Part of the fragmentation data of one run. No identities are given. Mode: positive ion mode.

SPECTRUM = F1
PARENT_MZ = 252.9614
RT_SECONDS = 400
#Peak m/z	abundance
136.947	7
140.001	10
158.929	8
163.961	7
172.968	11
176.941	6
182.937	6
185.899	7
186.008	5
186.930	6
198.930	34
199.933	8
212.922	6
213.929	6
214.004	8
214.913	11
216.943	42
218.939	10
221.922	8
230.929	6
234.951	100
235.952	15
235.988	7
236.949	17
239.933	6
248.942	6
250.031	5
252.962	29

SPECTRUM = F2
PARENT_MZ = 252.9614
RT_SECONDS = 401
#Peak m/z	abundance
140.005	8
158.005	6
166.894	5
167.914	8
168.002	5
172.966	9
176.938	5
180.924	6
183.914	9
185.929	6
186.007	4
191.945	7
198.929	40
199.931	4
203.930	5
213.921	5
214.915	10
216.942	48
217.939	6
221.926	8
230.931	5
231.930	8
232.927	9
234.950	100
235.954	9
236.950	16
248.942	6
252.958	17

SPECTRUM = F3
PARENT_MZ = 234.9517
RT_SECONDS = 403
#Peak m/z	abundance
149.906	10
150.963	12
151.915	8
155.919	14
156.975	13
158.926	16
161.963	10
165.955	9
170.013	9
174.980	12
180.926	12
182.936	15
183.914	11
186.916	9
196.904	11
198.928	83
199.934	21
200.951	11
202.955	9
205.942	9
208.925	24
209.930	9
209.953	13
213.924	16
216.941	62
217.937	17
230.930	18
234.952	100

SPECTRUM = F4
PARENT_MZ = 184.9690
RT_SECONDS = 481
#Peak m/z	abundance
75.104	10
88.951	22
96.991	16
97.959	38
106.964	37
113.965	9
115.969	39
116.932	14
120.051	11
120.955	27
124.972	53
125.968	17
127.943	9
133.979	100
134.941	23
134.984	12
136.948	18
138.959	16
142.982	70
150.985	16
152.946	12
154.956	20
156.972	25
166.059	11
166.966	16
168.989	11
174.988	19
184.967	34

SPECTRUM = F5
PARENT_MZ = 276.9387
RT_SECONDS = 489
#Peak m/z	abundance
110.067	8
134.941	14
136.937	10
156.976	12
158.946	8
162.896	8
162.935	12
168.925	8
170.962	15
180.947	22
198.932	41
213.917	11
215.927	8
216.941	57
222.941	8
232.943	9
234.949	100
238.919	8
239.961	16
249.937	8
252.958	10
253.926	10
254.908	8
254.941	10
256.991	9
257.967	32
258.972	10
269.917	12

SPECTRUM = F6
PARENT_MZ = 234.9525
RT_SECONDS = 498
#Peak m/z	abundance
112.923	10
140.915	21
150.966	9
158.927	12
162.936	9
167.911	14
168.926	22
176.939	9
183.906	12
190.936	9
191.929	13
192.936	9
195.905	11
198.931	61
200.924	15
200.953	15
200.977	11
201.951	9
204.938	12
209.944	10
213.929	16
216.941	56
216.988	13
217.931	12
221.923	13
222.940	9
232.949	10
234.951	100

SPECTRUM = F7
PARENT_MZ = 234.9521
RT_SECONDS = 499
#Peak m/z	abundance
69.060	7
106.977	6
133.907	7
156.981	9
158.928	7
165.901	11
168.925	9
173.931	9
176.938	15
178.920	8
180.918	15
183.954	9
191.934	10
192.972	7
198.931	36
200.923	11
202.954	6
203.933	10
208.936	8
212.924	13
213.923	7
214.952	8
216.857	8
216.945	53
221.924	16
222.011	7
230.929	14
234.951	100

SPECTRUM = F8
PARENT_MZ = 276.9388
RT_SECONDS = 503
#Peak m/z	abundance
100.022	7
116.931	10
134.942	14
173.924	7
180.950	23
192.972	11
193.012	8
194.910	12
198.934	55
199.936	8
202.896	8
213.926	10
216.941	41
217.938	13
231.935	9
234.953	100
235.953	14
236.950	8
248.941	10
249.890	8
249.931	7
252.957	23
253.963	9
257.005	7
257.889	7
257.969	23
269.913	11
272.913	9

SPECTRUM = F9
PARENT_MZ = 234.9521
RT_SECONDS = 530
#Peak m/z	abundance
101.948	7
152.952	7
155.950	7
158.926	10
163.964	13
165.940	12
167.917	10
168.928	13
169.944	7
173.930	9
177.911	10
183.916	10
185.927	8
186.924	10
191.939	11
192.957	9
194.906	9
198.930	78
200.940	18
203.918	11
208.927	14
212.963	8
213.923	12
214.937	11
216.941	48
221.924	7
232.960	12
234.952	100

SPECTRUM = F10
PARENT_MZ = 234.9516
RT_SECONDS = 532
#Peak m/z	abundance
120.037	5
120.080	5
132.959	5
133.912	5
134.943	5
140.918	5
152.931	5
168.922	5
169.931	6
180.925	8
182.929	9
185.929	6
192.961	9
193.008	7
194.950	8
195.910	10
197.914	8
198.931	27
199.927	6
200.076	5
200.939	7
202.955	7
204.932	6
208.929	13
213.926	9
216.941	45
232.917	5
234.951	100

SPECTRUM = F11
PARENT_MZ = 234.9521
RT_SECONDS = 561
#Peak m/z	abundance
138.938	6
140.915	10
151.925	8
152.968	6
158.931	9
161.957	8
166.932	6
167.914	8
176.900	8
178.930	6
182.930	10
183.911	16
184.060	7
186.912	7
191.944	10
192.962	9
197.939	10
198.930	42
200.944	9
201.938	7
209.955	8
213.919	8
216.941	55
217.935	9
218.914	8
222.942	16
230.935	10
234.952	100

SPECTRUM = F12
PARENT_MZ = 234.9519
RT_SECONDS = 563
#Peak m/z	abundance
97.955	5
97.982	5
133.906	7
140.918	7
150.968	5
152.953	8
152.992	5
158.928	16
160.908	6
165.963	9
167.919	6
168.925	10
180.920	10
182.937	5
187.921	5
191.936	5
195.909	6
198.930	55
199.926	9
200.933	7
208.927	7
209.937	7
213.929	6
214.918	8
216.940	38
222.939	9
232.934	7
234.950	100

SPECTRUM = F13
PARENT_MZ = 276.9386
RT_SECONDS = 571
#Peak m/z	abundance
134.943	6
159.040	6
162.930	6
180.947	21
198.930	20
198.953	16
199.928	5
199.977	5
211.908	6
212.919	10
216.939	38
217.946	5
230.931	7
232.879	8
234.952	100
235.955	10
236.942	18
242.918	6
243.967	6
246.954	6
247.920	5
248.943	6
251.933	7
252.962	18
253.956	7
254.956	7
257.969	32
261.920	6

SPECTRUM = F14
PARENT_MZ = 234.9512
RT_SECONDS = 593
#Peak m/z	abundance
133.989	10
140.917	11
157.933	13
158.930	11
166.943	9
168.924	12
174.997	13
178.921	11
180.921	23
182.937	9
184.971	16
185.907	9
191.946	15
194.906	19
195.909	17
198.930	92
199.932	14
200.926	11
205.914	9
208.923	11
214.950	11
216.943	57
217.935	11
222.941	16
230.929	11
232.924	12
232.948	10
234.951	100

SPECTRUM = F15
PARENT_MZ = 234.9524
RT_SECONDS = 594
#Peak m/z	abundance
104.957	6
116.944	6
134.940	5
140.917	8
158.925	10
170.966	6
173.929	7
174.967	6
178.913	5
178.936	6
179.927	9
180.917	12
182.939	8
183.954	6
191.937	7
192.955	6
193.940	7
198.929	39
200.943	10
205.924	7
214.928	7
214.951	12
215.256	6
216.941	38
217.936	6
230.928	6
232.964	10
234.952	100

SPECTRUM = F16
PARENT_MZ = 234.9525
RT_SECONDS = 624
#Peak m/z	abundance
96.941	7
140.918	5
157.950	5
158.927	11
167.917	6
168.931	7
184.967	5
186.925	7
190.934	5
191.919	9
196.944	7
198.929	29
200.917	5
200.927	5
200.955	16
201.937	7
208.926	7
212.921	9
212.961	12
213.918	8
214.921	7
214.956	5
216.942	37
218.941	6
223.956	5
230.929	8
232.932	11
234.952	100

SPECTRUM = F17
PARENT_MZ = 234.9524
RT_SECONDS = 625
#Peak m/z	abundance
140.913	7
158.930	15
160.910	9
165.935	8
168.932	10
174.938	6
176.897	6
178.903	6
180.922	8
186.938	6
192.953	8
194.912	6
196.939	6
198.932	34
199.928	13
200.933	14
208.929	8
213.927	11
214.919	8
216.942	40
217.002	6
218.934	7
221.932	6
224.051	6
230.928	9
231.943	7
232.930	11
234.952	100

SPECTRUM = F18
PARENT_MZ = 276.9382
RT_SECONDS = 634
#Peak m/z	abundance
116.934	8
132.996	9
134.941	8
152.952	7
159.955	9
180.948	21
187.932	8
193.978	9
194.905	11
198.930	40
199.920	8
200.935	7
215.931	9
216.939	37
216.971	15
218.938	18
223.949	9
225.911	8
230.926	9
234.951	100
235.949	10
235.984	8
236.953	9
237.899	8
252.961	21
257.967	15
258.965	11
260.916	8

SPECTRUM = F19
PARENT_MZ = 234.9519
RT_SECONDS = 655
#Peak m/z	abundance
140.911	8
141.012	6
153.933	6
155.923	6
156.969	6
158.930	16
164.927	7
167.914	10
168.984	6
178.920	9
180.921	7
183.909	6
185.921	8
186.930	6
187.936	7
191.938	11
196.948	6
198.930	47
199.927	7
200.916	7
200.949	10
208.932	7
213.930	13
215.031	9
216.942	56
217.935	8
223.937	6
234.952	100

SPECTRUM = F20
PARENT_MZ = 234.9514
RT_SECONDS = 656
#Peak m/z	abundance
104.961	11
133.912	11
134.948	9
158.926	10
167.918	11
171.927	7
179.919	12
180.921	10
185.931	10
191.947	18
194.909	8
198.930	63
199.924	17
200.934	18
201.917	7
201.962	7
204.938	8
208.928	13
214.917	11
214.952	7
216.942	52
217.938	12
218.942	11
223.935	14
230.931	11
232.933	12
232.978	12
234.951	100

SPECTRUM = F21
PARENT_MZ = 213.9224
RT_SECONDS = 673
#Peak m/z	abundance
88.951	9
97.958	12
106.963	13
107.966	9
115.969	43
116.964	9
118.936	13
124.974	44
125.982	14
133.980	100
134.939	13
134.979	24
135.979	7
136.945	8
138.952	15
142.984	35
144.983	8
155.963	7
158.926	8
161.960	9
163.962	20
172.962	17
173.960	13
174.985	13
182.944	12
188.063	8
191.945	8
197.975	7

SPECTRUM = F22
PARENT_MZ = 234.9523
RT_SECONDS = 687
#Peak m/z	abundance
103.072	9
133.996	7
139.936	7
140.914	9
146.919	7
152.961	7
155.921	11
158.934	9
160.929	7
169.932	9
170.970	9
180.918	10
182.934	7
191.941	7
193.956	10
194.953	8
195.919	9
197.939	9
198.929	59
199.930	10
201.944	7
202.953	7
216.944	48
218.943	8
231.943	8
232.928	8
232.970	7
234.953	100

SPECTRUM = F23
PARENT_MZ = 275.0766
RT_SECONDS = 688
#Peak m/z	abundance
133.911	14
134.940	15
135.938	8
152.951	6
158.928	12
159.030	16
180.923	7
180.950	16
194.901	11
198.931	27
204.016	5
211.929	8
213.919	9
214.921	16
216.943	31
227.946	7
230.925	15
234.954	100
235.950	25
236.950	19
239.944	9
248.955	14
250.944	11
252.962	17
257.974	15
258.970	7
261.919	7
269.928	25

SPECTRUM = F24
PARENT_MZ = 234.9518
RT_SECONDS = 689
#Peak m/z	abundance
140.919	5
142.983	6
158.927	8
164.927	11
165.012	9
168.925	10
168.971	8
178.930	11
180.920	6
183.910	10
184.952	8
186.935	5
190.029	8
192.958	7
193.955	11
194.959	7
195.912	9
198.932	43
198.973	6
200.929	9
201.920	11
202.135	7
204.922	6
208.934	17
216.939	54
222.939	12
223.939	11
234.952	100

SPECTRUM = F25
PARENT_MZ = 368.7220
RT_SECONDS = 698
#Peak m/z	abundance
129.100	16
178.023	8
189.092	8
210.135	8
214.139	13
226.160	10
235.158	12
241.140	8
244.165	9
284.123	8
301.817	8
312.138	8
321.797	13
324.366	8
326.360	8
327.824	8
336.858	8
347.217	10
348.210	8
350.198	8
357.866	9
359.723	9
360.213	8
364.095	9
366.128	9
366.823	8
367.137	11
368.719	100

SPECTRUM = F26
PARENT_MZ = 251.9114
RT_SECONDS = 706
#Peak m/z	abundance
129.100	16
137.046	63
138.051	8
148.048	6
162.947	6
163.964	9
167.910	7
172.065	6
172.968	6
184.937	6
195.908	12
197.914	6
198.931	30
199.922	10
208.945	6
212.919	11
216.093	6
216.941	31
217.947	13
218.945	9
221.926	6
225.780	6
230.931	11
234.952	100
235.954	12
236.952	13
239.937	8
248.932	10

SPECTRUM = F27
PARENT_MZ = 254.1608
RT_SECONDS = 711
#Peak m/z	abundance
125.069	11
137.046	60
138.046	11
156.981	9
167.120	13
174.994	12
179.924	12
180.917	11
192.999	9
195.114	29
195.909	12
198.930	17
199.933	18
200.934	10
203.918	11
213.923	17
214.926	12
216.941	42
217.935	13
221.917	10
230.932	10
232.928	10
234.952	100
235.953	12
239.934	11
240.941	9
248.934	11
254.160	57

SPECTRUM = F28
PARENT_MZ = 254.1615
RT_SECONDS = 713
#Peak m/z	abundance
125.074	10
129.093	7
137.046	68
138.048	7
140.913	9
166.966	7
167.116	20
174.997	7
176.118	7
177.909	7
195.112	17
198.928	19
199.929	14
201.920	10
203.918	7
210.931	7
212.925	8
213.922	11
214.931	7
216.938	45
218.940	8
226.161	10
232.926	9
234.904	13
234.952	100
235.960	24
236.944	11
254.164	29

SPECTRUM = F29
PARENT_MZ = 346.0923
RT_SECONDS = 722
#Peak m/z	abundance
58.036	6
112.996	9
120.081	5
129.073	6
136.062	100
137.062	13
212.914	6
218.911	5
231.930	6
234.875	5
249.900	6
260.911	10
263.151	6
268.862	7
269.920	6
270.914	11
285.331	6
286.862	6
290.885	5
297.707	6
302.980	6
310.219	7
320.920	7
330.338	6
331.661	7
338.900	5
340.107	7
343.898	7

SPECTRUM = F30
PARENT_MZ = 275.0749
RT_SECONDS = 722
#Peak m/z	abundance
131.989	8
134.939	13
136.059	13
148.022	8
158.084	12
159.026	37
162.924	15
164.912	8
168.924	8
177.066	9
180.947	20
183.939	8
191.052	9
193.793	9
198.930	52
198.968	22
212.036	8
213.923	12
216.942	51
230.935	20
232.941	9
234.952	100
235.948	20
236.946	14
248.943	9
250.909	8
252.959	20
257.965	42

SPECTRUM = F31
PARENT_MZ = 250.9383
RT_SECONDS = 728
#Peak m/z	abundance
132.044	7
137.049	20
155.968	7
156.918	8
156.967	9
167.012	7
167.094	7
167.914	10
169.097	7
172.966	14
186.081	7
191.944	12
198.082	7
198.933	47
199.932	7
200.947	11
207.994	7
212.913	14
214.914	6
216.940	44
226.929	7
228.943	7
234.951	100
235.955	11
243.132	8
247.095	7
247.964	7
248.940	9

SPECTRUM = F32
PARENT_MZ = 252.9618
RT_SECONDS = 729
#Peak m/z	abundance
136.058	7
137.045	38
138.963	8
140.919	10
175.986	12
176.905	8
182.988	8
185.927	12
195.909	17
198.931	53
199.931	9
201.129	8
208.084	8
209.936	10
213.929	12
214.916	10
216.076	8
216.942	37
221.927	8
227.030	8
230.928	13
233.910	10
234.950	100
235.943	8
236.947	11
240.936	7
250.924	11
252.960	28

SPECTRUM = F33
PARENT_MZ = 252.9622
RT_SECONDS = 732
#Peak m/z	abundance
110.036	8
137.046	29
138.043	9
140.972	5
152.961	5
154.958	5
158.925	10
166.973	9
172.963	5
187.935	6
191.943	10
198.929	23
200.118	5
201.945	7
203.932	8
208.915	5
213.928	8
216.943	50
217.933	8
221.922	6
227.954	12
229.003	5
230.928	11
231.926	7
234.952	100
235.951	15
236.947	8
252.965	20

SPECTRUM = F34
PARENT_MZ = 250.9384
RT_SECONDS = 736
#Peak m/z	abundance
99.042	7
104.973	7
110.032	9
119.038	14
120.082	7
135.880	7
137.046	82
156.972	7
163.963	7
168.049	7
176.893	8
183.944	8
186.927	8
194.913	8
196.909	11
198.928	24
200.941	12
203.122	8
205.941	9
208.940	12
214.920	10
216.941	45
217.953	10
226.958	7
230.928	8
232.935	12
234.951	100
235.949	19

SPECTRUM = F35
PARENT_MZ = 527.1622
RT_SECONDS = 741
#Peak m/z	abundance
137.049	5
159.029	100
160.031	10
161.028	8
275.076	57
276.076	9
368.877	4
386.864	4
412.881	5
412.948	4
414.870	6
430.838	4
438.803	6
456.824	6
459.925	4
476.834	7
492.845	7
507.216	4

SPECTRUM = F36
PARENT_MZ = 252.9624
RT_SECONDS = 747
#Peak m/z	abundance
96.931	6
137.045	29
144.887	5
146.975	5
154.966	6
163.963	8
172.966	7
180.926	6
186.088	5
195.916	6
198.930	23
203.930	6
208.948	7
212.919	8
213.921	13
214.915	10
216.941	37
217.938	8
218.945	9
219.936	8
230.931	6
232.925	9
234.951	100
235.010	5
235.949	5
236.947	11
250.933	7
252.962	34

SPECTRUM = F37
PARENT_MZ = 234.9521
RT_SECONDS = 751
#Peak m/z	abundance
112.919	9
134.942	15
158.927	27
165.942	13
167.925	9
168.975	7
178.917	7
180.917	9
182.934	8
183.905	8
186.933	9
196.918	9
198.930	33
199.927	11
200.946	8
203.944	10
205.968	7
208.927	8
213.921	7
214.918	9
214.955	8
216.939	46
217.946	9
218.076	7
218.945	15
231.923	7
232.928	8
234.950	100

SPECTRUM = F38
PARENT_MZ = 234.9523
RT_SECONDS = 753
#Peak m/z	abundance
134.939	6
136.045	6
140.916	9
143.947	7
152.957	6
154.031	6
158.925	12
168.925	6
174.978	6
176.934	6
180.918	10
182.934	9
185.924	6
191.944	8
193.944	9
194.909	7
195.910	7
198.928	19
200.950	5
201.958	5
207.939	7
210.954	5
213.926	9
216.940	28
217.943	8
221.921	6
230.081	6
234.951	100

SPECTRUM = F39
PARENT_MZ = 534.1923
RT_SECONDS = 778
#Peak m/z	abundance
100.023	7
136.069	7
160.041	12
166.084	15
178.053	11
188.065	15
204.035	38
222.044	37
240.058	22
327.874	7
367.332	8
369.111	100
370.119	16
371.829	7
387.121	21
391.093	9
419.717	7
426.975	8
440.142	8
447.652	7
450.137	7
451.108	7
462.316	9
486.162	9
488.822	8
489.591	7
508.813	8
514.793	8

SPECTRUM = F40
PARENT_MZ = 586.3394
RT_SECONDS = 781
#Peak m/z	abundance
112.053	7
157.098	15
166.084	14
185.056	6
185.167	21
186.167	11
188.067	9
189.079	7
213.159	12
216.095	9
227.072	6
233.112	6
244.130	9
284.161	7
302.065	6
371.152	10
384.662	7
422.033	7
425.053	7
436.743	8
454.107	6
459.209	9
489.191	7
553.270	8
557.407	7
579.548	6
584.079	7
586.334	100

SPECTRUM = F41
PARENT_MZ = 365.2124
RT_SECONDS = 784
#Peak m/z	abundance
120.080	15
129.102	51
130.086	23
141.102	19
147.113	50
157.097	59
167.078	16
169.097	34
185.093	51
185.164	100
186.167	16
209.094	18
212.140	19
213.162	64
214.163	18
222.044	15
226.118	16
238.119	18
245.117	22
262.142	90
263.143	19
284.126	39
300.190	18
302.137	18
333.179	29
356.204	44
356.710	18
365.210	99

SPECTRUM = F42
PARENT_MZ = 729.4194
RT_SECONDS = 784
#Peak m/z	abundance
178.065	9
201.112	13
210.047	24
221.096	9
262.145	18
284.123	28
302.140	9
333.177	10
371.149	15
412.219	10
415.131	9
429.689	9
430.235	53
431.230	9
434.085	10
460.100	11
486.587	10
513.063	10
517.254	13
526.219	10
538.549	9
542.483	10
542.872	8
550.496	9
609.538	9
664.215	9
668.984	10
729.413	100

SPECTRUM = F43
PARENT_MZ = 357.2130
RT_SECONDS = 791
#Peak m/z	abundance
116.069	8
120.078	8
129.103	24
167.995	11
186.081	11
211.050	7
212.922	7
222.128	15
240.138	18
244.129	10
258.148	7
260.916	8
264.107	7
269.149	8
276.935	10
277.126	7
289.035	7
296.166	7
300.941	8
310.888	8
312.089	8
318.954	7
339.202	8
341.182	8
344.183	7
346.207	7
355.145	10
357.215	100

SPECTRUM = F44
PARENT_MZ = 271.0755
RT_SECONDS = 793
#Peak m/z	abundance
92.967	8
134.939	8
140.017	100
141.020	12
141.107	7
148.027	7
149.008	10
153.041	11
165.101	8
166.034	32
167.045	11
170.968	7
182.026	56
183.032	13
184.015	10
207.092	8
208.047	48
221.922	9
225.069	18
237.061	8
240.110	8
242.064	9
254.058	16
257.053	8
257.149	8
260.918	8
265.107	7
271.078	40

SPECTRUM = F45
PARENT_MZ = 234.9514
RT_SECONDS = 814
#Peak m/z	abundance
101.984	8
110.065	7
172.916	7
173.935	7
176.911	8
177.906	11
182.943	7
185.173	7
185.929	9
186.897	7
186.929	15
191.945	8
193.944	7
194.918	7
195.923	8
196.939	8
198.930	32
200.944	22
202.948	7
210.947	19
212.920	10
212.971	9
216.940	55
217.053	8
217.947	10
232.934	12
232.959	11
234.953	100

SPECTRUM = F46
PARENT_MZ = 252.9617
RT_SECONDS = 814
#Peak m/z	abundance
137.044	22
137.959	6
138.052	7
155.960	6
158.926	7
168.915	6
172.970	13
195.911	8
198.931	44
200.925	6
201.945	6
202.943	6
203.912	9
204.931	5
209.965	7
213.038	6
214.917	11
216.898	5
216.941	30
217.937	11
221.927	9
231.930	10
234.950	100
235.948	7
236.949	7
239.937	6
248.943	8
250.107	6

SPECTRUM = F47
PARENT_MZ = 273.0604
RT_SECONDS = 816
#Peak m/z	abundance
158.930	8
174.911	8
186.925	8
192.950	7
198.023	7
198.929	36
200.949	8
214.915	10
216.943	38
224.894	8
231.939	7
232.929	13
234.953	100
238.909	7
242.914	12
243.014	9
243.924	8
245.098	8
247.069	7
248.932	10
253.913	7
256.100	12
257.103	7
257.971	20
260.919	10
261.924	8
269.915	10
273.061	26

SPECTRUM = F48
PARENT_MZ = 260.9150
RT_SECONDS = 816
#Peak m/z	abundance
97.956	12
102.053	12
132.101	21
140.002	8
142.979	7
146.986	8
154.956	7
163.960	7
164.974	8
173.934	8
173.960	8
197.125	42
198.136	9
198.934	13
215.146	10
218.944	10
221.932	15
226.920	10
234.048	8
234.953	16
237.962	7
243.134	100
244.135	25
244.929	35
248.076	8
251.040	8
254.125	9
257.930	8

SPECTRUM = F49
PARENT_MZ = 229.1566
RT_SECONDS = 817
#Peak m/z	abundance
116.072	37
144.932	18
145.926	12
146.909	17
152.949	15
155.919	14
163.936	22
173.081	100
173.938	21
183.947	18
184.961	18
185.965	12
186.956	32
191.939	15
193.981	20
194.908	27
194.944	29
200.948	18
205.949	19
206.211	18
212.916	12
214.946	14
229.153	12

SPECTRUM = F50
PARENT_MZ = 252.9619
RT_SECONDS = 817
#Peak m/z	abundance
114.036	6
137.046	30
158.928	15
172.916	6
173.940	7
195.914	9
198.065	6
198.930	50
211.003	6
212.918	10
213.070	6
214.918	8
216.941	42
217.838	6
221.929	7
230.908	6
230.931	8
231.044	6
232.930	13
232.976	7
234.951	100
235.133	7
235.953	10
236.944	12
239.934	8
241.136	6
250.119	6
252.959	17

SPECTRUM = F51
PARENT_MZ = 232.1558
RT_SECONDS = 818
#Peak m/z	abundance
102.087	2
134.941	2
136.038	2
144.102	4
145.057	2
145.106	3
153.926	2
158.927	2
161.951	2
172.932	2
173.082	24
174.981	2
175.091	1
182.926	2
198.930	10
199.059	2
200.028	2
201.943	2
206.077	2
208.928	2
212.920	2
213.930	3
215.924	2
216.149	2
216.941	5
228.074	2
230.095	2
232.155	100

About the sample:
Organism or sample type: Homo sapiens
Mass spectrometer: maXis
Study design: Metabolomics of human cystic fibrosis lung tissue samples analysed by mass spectrometry.
Run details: clinical group: cystic fibrosis; method: maXis instrument; material: lung tissue
Dataset: CysticFibrosis LungTissue
